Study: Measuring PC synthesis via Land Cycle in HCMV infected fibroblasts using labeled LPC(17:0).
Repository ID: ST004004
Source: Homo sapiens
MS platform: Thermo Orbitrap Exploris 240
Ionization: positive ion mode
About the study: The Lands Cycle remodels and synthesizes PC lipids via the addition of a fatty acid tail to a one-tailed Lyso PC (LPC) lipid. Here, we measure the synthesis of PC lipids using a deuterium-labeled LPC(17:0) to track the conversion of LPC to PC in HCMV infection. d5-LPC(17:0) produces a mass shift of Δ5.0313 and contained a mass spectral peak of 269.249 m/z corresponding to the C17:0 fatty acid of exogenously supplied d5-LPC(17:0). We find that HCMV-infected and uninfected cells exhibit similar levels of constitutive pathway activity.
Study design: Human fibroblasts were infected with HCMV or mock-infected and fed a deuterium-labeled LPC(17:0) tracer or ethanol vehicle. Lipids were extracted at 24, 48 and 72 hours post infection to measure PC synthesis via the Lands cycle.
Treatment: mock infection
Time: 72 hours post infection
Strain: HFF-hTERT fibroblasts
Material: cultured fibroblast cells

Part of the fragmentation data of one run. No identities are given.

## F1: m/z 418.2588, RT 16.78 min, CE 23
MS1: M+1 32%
* [190.1788, 56]
* [218.9077, 57]
* [228.9627, 100]
* [327.8977, 58]
* [341.2865, 76]

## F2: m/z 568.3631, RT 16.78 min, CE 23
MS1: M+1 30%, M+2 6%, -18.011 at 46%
* [97.0426, 10]
* [211.2640, 10]
* [226.2777, 10]
* [228.9670, 38]
* [261.0836, 11]
* [483.2714, 100]

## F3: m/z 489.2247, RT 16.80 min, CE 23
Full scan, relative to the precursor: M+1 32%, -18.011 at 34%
* [228.9652, 1]
* [377.1870, 1]
* [433.2498, 1]
* [489.2244, 100]

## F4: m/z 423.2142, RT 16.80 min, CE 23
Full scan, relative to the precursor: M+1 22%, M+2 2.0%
* [89.0598, 1]
* [89.8686, 1]
* [142.9445, 1]
* [228.9624, 1]
* [281.2214, 1]
* [344.7511, 1]
* [423.2137, 100]

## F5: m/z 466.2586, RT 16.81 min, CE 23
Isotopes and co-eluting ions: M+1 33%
* [50.0807, 20]
* [107.9668, 37]
* [117.9022, 20]
* [124.9073, 18]
* [152.0633, 22]
* [202.0779, 100]
* [294.2515, 19]
* [343.0890, 18]
* [381.1676, 72]

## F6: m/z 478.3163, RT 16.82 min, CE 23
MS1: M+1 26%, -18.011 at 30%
* [75.0239, 17]
* [126.9073, 18]
* [155.8858, 18]
* [193.8721, 16]
* [202.0781, 100]
* [228.9619, 21]
* [248.1689, 17]
* [249.7182, 17]

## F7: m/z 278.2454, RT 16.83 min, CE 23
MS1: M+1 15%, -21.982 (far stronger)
* [70.8962, 10]
* [146.8775, 11]
* [180.2143, 10]
* [186.9767, 10]
* [202.0781, 67]
* [278.2457, 100]

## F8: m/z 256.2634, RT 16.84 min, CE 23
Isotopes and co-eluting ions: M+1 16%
* [202.0776, 1]
* [256.2633, 100]

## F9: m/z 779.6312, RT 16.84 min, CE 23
* [83.0509, 19]
* [94.9310, 17]
* [101.9802, 16]
* [102.0237, 19]
* [123.9549, 20]
* [144.0231, 19]
* [152.1606, 18]
* [184.0740, 67]
* [193.9585, 17]
* [202.0781, 100]
* [220.0931, 19]
* [228.9640, 56]

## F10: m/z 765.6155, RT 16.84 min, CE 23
* [102.1278, 100]
* [103.1313, 14]
* [134.9971, 6]
* [154.1657, 5]
* [184.0734, 15]
* [202.0776, 34]
* [228.0845, 6]
* [228.9645, 14]
* [289.0608, 5]
* [474.4980, 6]
* [608.3969, 16]
* [615.3589, 6]
* [628.5134, 6]
* [664.4578, 18]

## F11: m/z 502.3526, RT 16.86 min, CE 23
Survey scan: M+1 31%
* [159.0057, 17]
* [202.0776, 100]
* [228.9666, 23]
* [270.8411, 16]
* [280.1192, 21]
* [281.0507, 20]
* [299.0624, 27]
* [320.3387, 19]
* [344.9807, 18]
* [365.6689, 19]
* [415.0385, 36]

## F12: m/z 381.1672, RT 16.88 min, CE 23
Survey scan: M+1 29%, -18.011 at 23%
* [228.9694, 1]
* [381.1670, 100]
